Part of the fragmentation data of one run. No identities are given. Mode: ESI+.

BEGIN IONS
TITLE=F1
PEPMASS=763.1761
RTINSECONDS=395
184.0733 999
185.0763 343
186.0778 199
761.5872 78
124.9997 30
END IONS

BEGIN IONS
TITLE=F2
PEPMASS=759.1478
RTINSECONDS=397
184.0735 999
185.0764 205
186.0764 62
END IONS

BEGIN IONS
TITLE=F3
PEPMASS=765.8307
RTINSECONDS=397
759.6274 999
184.0732 458
760.5859 201
580.5430 183
758.6292 156
185.0768 143
624.5058 112
186.0784 107
625.5189 105
END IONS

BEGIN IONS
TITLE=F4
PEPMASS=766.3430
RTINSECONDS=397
625.5181 999
759.6290 370
580.5380 157
184.0727 146
624.5049 109
760.5883 78
341.3064 77
186.0781 56
758.6296 54
581.5446 44
185.0769 42
END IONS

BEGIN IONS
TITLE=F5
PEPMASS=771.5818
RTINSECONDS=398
766.5430 999
625.5183 796
760.5842 366
765.6022 306
184.0722 173
759.6246 108
761.5895 64
341.3052 54
580.5397 54
581.5400 47
624.5092 35
630.5461 34
723.4867 34
END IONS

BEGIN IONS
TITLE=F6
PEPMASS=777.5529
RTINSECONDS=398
777.5616 999
636.5432 706
766.5424 158
760.5816 122
625.5159 122
771.6030 79
635.5413 47
765.6030 45
761.5873 27
184.0737 24
387.2802 22
END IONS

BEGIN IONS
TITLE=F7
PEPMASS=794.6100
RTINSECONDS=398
777.5613 999
636.5448 808
794.6066 661
184.0735 150
653.5441 71
635.5378 47
782.5658 41
766.5440 40
760.5825 35
END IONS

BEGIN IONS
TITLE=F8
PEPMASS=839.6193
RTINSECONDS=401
839.6201 999
786.6029 144
654.5462 104
184.0730 101
186.0773 49
185.0760 46
832.5920 14
187.0804 14
653.5469 11
836.9514 6
698.5220 6
652.5442 6
END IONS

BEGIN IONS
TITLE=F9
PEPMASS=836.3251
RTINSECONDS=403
184.0729 999
185.0755 430
651.5361 263
186.0773 192
833.9438 145
776.5660 49
124.9994 45
798.5986 44
635.5449 41
END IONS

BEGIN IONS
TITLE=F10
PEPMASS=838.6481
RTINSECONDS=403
836.6121 999
184.0732 507
653.5458 248
185.0767 184
186.0777 116
651.5367 53
END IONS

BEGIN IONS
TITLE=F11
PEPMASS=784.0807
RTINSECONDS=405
762.5939 999
184.0735 256
185.0758 69
385.2726 32
END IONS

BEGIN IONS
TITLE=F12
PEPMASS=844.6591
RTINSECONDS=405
810.6040 999
786.6015 830
184.0726 756
844.6481 225
703.5671 77
524.3745 51
END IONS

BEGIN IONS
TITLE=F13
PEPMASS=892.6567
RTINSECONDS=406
860.6202 999
834.6005 302
184.0728 146
892.6544 83
END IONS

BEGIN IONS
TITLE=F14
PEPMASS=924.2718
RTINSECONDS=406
860.6195 999
834.6046 946
892.6578 165
924.2764 100
184.0737 83
371.1032 31
END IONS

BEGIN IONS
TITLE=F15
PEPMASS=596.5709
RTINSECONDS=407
264.2693 999
520.5109 541
282.2805 122
252.2690 94
502.4984 74
538.5202 66
596.5682 31
END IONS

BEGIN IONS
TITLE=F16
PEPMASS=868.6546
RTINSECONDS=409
810.6035 999
651.5352 413
868.6538 265
820.5981 213
184.0730 177
808.5839 105
679.5506 85
727.5606 49
END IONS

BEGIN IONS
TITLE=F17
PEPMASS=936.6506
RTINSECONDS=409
810.6049 999
936.6500 621
868.6515 250
184.0725 209
651.5366 169
820.5964 102
727.5655 55
808.5863 46
END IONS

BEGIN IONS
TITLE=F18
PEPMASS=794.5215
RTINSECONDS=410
653.5421 999
652.5397 528
651.5350 355
655.2165 66
748.5899 44
END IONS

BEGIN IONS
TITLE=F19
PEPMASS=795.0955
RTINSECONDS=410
653.5441 999
654.5467 770
652.5405 291
651.5386 88
END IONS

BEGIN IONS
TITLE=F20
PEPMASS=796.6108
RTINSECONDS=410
654.5488 999
655.5507 685
653.5441 679
652.5394 223
607.5666 176
794.5591 118
627.5368 98
651.5420 36
END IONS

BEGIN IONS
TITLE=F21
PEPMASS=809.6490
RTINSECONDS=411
796.5734 999
655.5511 807
654.5471 420
653.5409 410
184.0735 265
607.5682 164
795.5664 123
627.5407 104
652.5386 78
END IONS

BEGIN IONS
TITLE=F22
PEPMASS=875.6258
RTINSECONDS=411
862.6356 999
651.5353 377
184.0731 104
875.6283 92
814.5391 52
774.5414 35
END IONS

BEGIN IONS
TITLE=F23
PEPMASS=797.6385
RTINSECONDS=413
744.5939 999
184.0731 820
608.5717 536
603.5376 488
504.3475 92
628.5419 87
656.5582 86
607.5686 51
480.3471 50
654.5480 41
780.5806 36
124.9993 31
END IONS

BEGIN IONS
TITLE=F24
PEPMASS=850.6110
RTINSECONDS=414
848.6221 999
184.0733 161
838.6257 137
651.5388 41
792.5560 38
END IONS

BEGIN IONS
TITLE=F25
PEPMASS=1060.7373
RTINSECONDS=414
850.6255 999
848.6181 779
1060.7427 501
184.0732 127
651.5406 97
838.6193 95
792.5564 70
END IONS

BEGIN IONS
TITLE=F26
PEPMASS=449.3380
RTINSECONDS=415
149.0232 999
391.2842 203
167.0320 104
279.1588 83
59.0626 77
301.1426 71
449.3401 30
END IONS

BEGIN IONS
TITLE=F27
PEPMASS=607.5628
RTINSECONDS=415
262.2532 999
546.5259 739
280.2634 135
564.5344 102
250.2533 90
528.5142 80
607.5642 74
END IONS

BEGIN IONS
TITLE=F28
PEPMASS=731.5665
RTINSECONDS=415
726.5447 999
363.2899 476
386.2766 382
385.2725 335
184.0724 275
546.5185 215
364.2611 208
585.5231 155
714.5123 135
696.5055 100
262.2529 57
607.5670 36
311.2404 35
486.3018 34
312.2401 33
END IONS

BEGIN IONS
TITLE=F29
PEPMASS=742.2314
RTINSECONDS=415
731.5711 999
726.5412 387
385.2725 261
386.2786 252
184.0724 208
714.5240 73
696.5089 67
363.2874 64
585.5242 45
546.5254 41
END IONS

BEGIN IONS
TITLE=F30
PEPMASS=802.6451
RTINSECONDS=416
774.6004 999
744.5894 919
184.0726 439
413.3031 39
END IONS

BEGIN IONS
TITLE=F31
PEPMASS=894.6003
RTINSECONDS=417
818.6039 999
677.5513 358
760.5822 250
894.6027 229
836.6111 189
184.0728 135
753.5837 105
744.5917 41
END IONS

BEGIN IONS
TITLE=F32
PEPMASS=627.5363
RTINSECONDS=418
627.5346 999
546.5255 884
262.2531 505
341.3039 109
280.2650 71
528.5136 60
250.2515 39
END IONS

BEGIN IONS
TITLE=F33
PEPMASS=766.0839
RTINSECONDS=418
738.5458 999
361.2723 294
707.4979 275
627.5339 273
378.2769 160
597.5238 111
625.5164 97
546.5273 87
END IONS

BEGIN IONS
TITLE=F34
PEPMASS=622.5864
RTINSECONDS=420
149.0215 999
622.5844 188
59.0625 161
279.1594 32
END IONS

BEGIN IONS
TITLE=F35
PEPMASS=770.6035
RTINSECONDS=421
770.5959 999
629.5458 373
184.0722 159
706.5417 106
676.5294 50
628.5341 37
361.2748 26
762.6027 23
627.5372 22
385.2726 21
342.3091 13
689.5153 13
END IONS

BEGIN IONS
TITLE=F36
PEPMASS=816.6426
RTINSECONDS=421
770.6016 999
816.6456 739
629.5472 481
760.5852 295
184.0720 245
628.5385 31
END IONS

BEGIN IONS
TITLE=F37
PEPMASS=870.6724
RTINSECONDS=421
816.6430 999
812.6171 653
770.5944 551
760.5864 436
816.5627 241
184.0719 215
870.6671 191
629.5461 158
757.5236 39
END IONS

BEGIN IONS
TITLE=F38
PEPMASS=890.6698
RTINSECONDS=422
890.6614 999
812.6163 859
834.5920 529
816.6367 480
184.0719 252
770.5996 249
870.6660 220
760.5877 189
816.5650 153
629.5463 78
870.6063 52
762.5998 50
729.5898 41
END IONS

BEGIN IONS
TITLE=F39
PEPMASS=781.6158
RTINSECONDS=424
762.6036 999
184.0729 955
781.6121 600
722.5471 107
579.5383 62
478.3339 59
524.3723 59
598.5558 57
124.9998 54
506.3631 46
492.3467 38
END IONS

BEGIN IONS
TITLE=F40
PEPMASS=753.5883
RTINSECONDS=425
389.3053 999
364.2602 401
574.5123 342
390.3084 309
611.5418 224
612.5442 131
365.2670 76
361.2766 63
512.3117 58
682.5413 51
363.2893 47
392.2890 34
279.2689 34
END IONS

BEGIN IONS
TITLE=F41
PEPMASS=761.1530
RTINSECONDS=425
753.5630 999
184.0727 868
752.5616 716
389.3040 422
390.3079 298
185.0766 178
612.5439 138
364.2623 133
574.5181 124
611.5460 93
365.2644 71
186.0756 53
361.2739 34
END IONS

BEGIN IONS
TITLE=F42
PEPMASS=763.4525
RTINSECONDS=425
184.0723 999
185.0743 387
761.1726 188
124.9993 78
761.6194 74
184.8557 61
184.9613 48
525.3730 39
580.5355 34
86.0971 32
END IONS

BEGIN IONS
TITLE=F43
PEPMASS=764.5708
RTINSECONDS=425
184.0728 999
185.0754 386
186.0770 161
762.1724 79
124.9994 31
END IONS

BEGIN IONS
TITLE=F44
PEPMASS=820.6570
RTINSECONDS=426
762.5996 999
794.5825 205
653.5499 202
784.5849 178
184.0723 149
679.5655 86
725.5076 32
END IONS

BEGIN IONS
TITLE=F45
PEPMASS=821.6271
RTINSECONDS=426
762.6003 999
763.6028 901
184.0726 270
679.5664 115
680.5671 101
794.5783 64
784.5844 58
653.5472 42
END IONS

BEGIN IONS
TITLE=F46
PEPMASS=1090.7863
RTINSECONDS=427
838.6326 999
862.6321 467
1090.7810 429
184.0719 155
762.6033 33
END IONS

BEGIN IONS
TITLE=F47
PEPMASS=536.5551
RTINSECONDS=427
264.2699 999
265.2728 601
516.5135 415
266.2747 227
518.5240 95
283.2859 71
253.2685 44
284.2820 41
252.2687 37
254.2766 31
END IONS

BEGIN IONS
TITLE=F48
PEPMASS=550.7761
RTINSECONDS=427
536.5275 999
264.2689 510
265.2715 448
266.2739 233
516.5155 197
283.2831 57
253.2726 42
284.2822 38
282.2776 36
518.5295 32
END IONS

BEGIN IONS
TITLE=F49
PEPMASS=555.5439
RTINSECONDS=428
536.5306 999
537.5359 952
265.2729 567
264.2685 505
266.2764 411
555.5434 140
516.5123 139
535.5374 95
283.2812 86
267.2783 80
284.2857 63
519.5239 63
253.2715 53
518.5286 40
518.5089 38
282.2776 31
END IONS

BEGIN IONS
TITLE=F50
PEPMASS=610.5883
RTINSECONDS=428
537.5326 999
536.5310 590
265.2719 484
264.2676 320
266.2737 303
610.5870 280
59.0621 142
555.5422 137
519.5225 92
267.2757 86
535.5334 82
516.5140 79
518.5300 58
253.2722 58
283.2826 43
282.2806 34
254.2719 34
284.2814 32
END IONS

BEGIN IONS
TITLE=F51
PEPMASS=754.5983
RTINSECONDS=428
613.5563 999
537.5345 208
536.5311 136
265.2716 85
362.2759 77
610.5917 65
363.2802 48
266.2752 48
264.2697 46
361.2743 40
555.5474 39
393.2943 39
END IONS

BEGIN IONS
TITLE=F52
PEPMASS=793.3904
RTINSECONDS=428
788.6205 999
652.5406 691
184.0731 666
524.3734 53
651.5378 45
124.9990 38
186.0776 32
END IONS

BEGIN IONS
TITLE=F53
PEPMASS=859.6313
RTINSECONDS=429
798.5431 999
793.5631 162
755.5027 159
652.5393 152
793.6341 98
788.6167 83
490.2723 77
657.5283 75
END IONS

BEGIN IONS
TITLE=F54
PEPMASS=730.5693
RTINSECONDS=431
563.5392 999
704.5576 875
730.5705 411
589.5578 184
340.2939 60
339.2882 42
341.2955 41
END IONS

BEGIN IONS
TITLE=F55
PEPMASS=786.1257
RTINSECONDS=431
184.0734 999
730.5697 183
704.5611 107
185.0761 99
563.5417 88
589.5573 79
END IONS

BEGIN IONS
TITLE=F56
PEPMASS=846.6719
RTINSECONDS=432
788.6169 999
846.6710 227
184.0733 119
786.6564 57
END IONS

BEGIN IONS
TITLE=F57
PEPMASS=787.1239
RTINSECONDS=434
637.5559 999
387.2894 625
778.5755 462
184.0727 314
392.2917 211
185.0761 56
294.3144 43
307.2991 39
END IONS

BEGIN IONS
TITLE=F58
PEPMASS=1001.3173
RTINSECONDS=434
787.6527 999
637.5565 287
184.0720 213
786.6555 206
778.5740 132
387.2900 84
788.6169 68
371.1013 43
372.1046 40
185.0750 39
373.0986 39
966.2364 36
355.0690 34
356.0720 31
END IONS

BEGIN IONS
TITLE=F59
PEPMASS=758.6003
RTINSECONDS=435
361.2745 999
752.5599 642
392.2932 577
611.5385 320
413.3050 205
184.0721 154
294.3162 153
385.2744 114
307.3004 105
741.5464 81
203.1789 71
740.6346 68
269.2266 66
617.5583 56
734.5489 53
466.3298 48
END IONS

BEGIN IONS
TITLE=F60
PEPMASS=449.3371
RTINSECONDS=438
149.0232 999
391.2846 200
59.0626 175
167.0333 87
279.1592 65
449.3402 60
END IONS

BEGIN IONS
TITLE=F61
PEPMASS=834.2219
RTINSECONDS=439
776.6108 999
184.0729 561
834.2206 232
385.2746 119
761.5872 89
371.1017 77
392.2926 51
355.0709 49
445.1197 46
635.5427 46
END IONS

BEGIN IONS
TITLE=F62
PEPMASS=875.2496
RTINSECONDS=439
864.6502 999
184.0729 175
862.6313 152
END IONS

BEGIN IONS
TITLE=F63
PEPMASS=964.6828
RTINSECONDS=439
964.6813 999
864.6481 686
184.0725 160
862.6324 97
788.6188 37
835.6631 27
834.6015 22
END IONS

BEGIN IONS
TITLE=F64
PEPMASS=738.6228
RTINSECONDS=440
313.2755 999
658.5472 614
738.6266 265
385.2755 170
641.5167 151
623.5073 125
311.2382 72
293.2271 64
264.2701 34
END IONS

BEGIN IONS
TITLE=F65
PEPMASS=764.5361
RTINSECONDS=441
605.5547 999
756.5852 484
738.6265 415
184.0734 338
576.5728 204
579.5358 193
615.5636 176
623.5045 123
264.2697 110
185.0760 99
746.5882 69
558.5638 53
186.0778 33
END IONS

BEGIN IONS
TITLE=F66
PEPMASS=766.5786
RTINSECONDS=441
764.6108 999
766.5737 367
605.5505 260
184.0730 187
756.5945 142
579.5360 114
738.6289 106
764.5266 78
623.5069 76
576.5735 50
185.0770 47
389.3054 43
615.5624 30
END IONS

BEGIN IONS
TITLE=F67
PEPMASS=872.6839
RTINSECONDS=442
818.5720 999
805.6802 611
814.6351 587
872.6857 202
760.5891 199
677.5490 125
184.0730 120
775.5311 75
END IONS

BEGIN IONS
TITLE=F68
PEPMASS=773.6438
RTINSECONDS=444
632.5706 999
631.5667 894
184.0727 162
748.6183 40
END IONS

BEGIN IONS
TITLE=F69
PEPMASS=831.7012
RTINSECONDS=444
831.6987 999
679.5686 658
820.5899 637
184.0730 296
762.5980 149
773.6270 42
780.5901 42
END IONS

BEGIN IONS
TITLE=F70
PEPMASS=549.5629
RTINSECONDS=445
265.2724 999
264.2689 921
531.5276 207
283.2834 151
282.2814 131
253.2732 102
252.2670 97
519.5377 44
END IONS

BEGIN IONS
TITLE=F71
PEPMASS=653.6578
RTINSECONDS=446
641.5109 999
588.5317 610
653.6549 285
313.2738 196
604.5040 149
88.1131 126
311.2387 84
623.5098 47
548.5369 45
293.2277 40
END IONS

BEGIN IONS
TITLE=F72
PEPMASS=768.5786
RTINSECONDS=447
663.4981 999
768.5724 415
627.5360 146
END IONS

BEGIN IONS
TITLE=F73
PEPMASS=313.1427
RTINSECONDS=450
301.1411 999
149.0224 102
91.0545 60
END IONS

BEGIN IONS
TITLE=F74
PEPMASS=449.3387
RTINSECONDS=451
413.2675 999
59.0626 816
301.1402 369
449.3410 221
366.2681 103
313.2718 78
END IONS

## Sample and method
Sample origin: Mus musculus
This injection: sex: female; material: retinal tissue; method: QTOF positive mode; time: 1 year old
Title: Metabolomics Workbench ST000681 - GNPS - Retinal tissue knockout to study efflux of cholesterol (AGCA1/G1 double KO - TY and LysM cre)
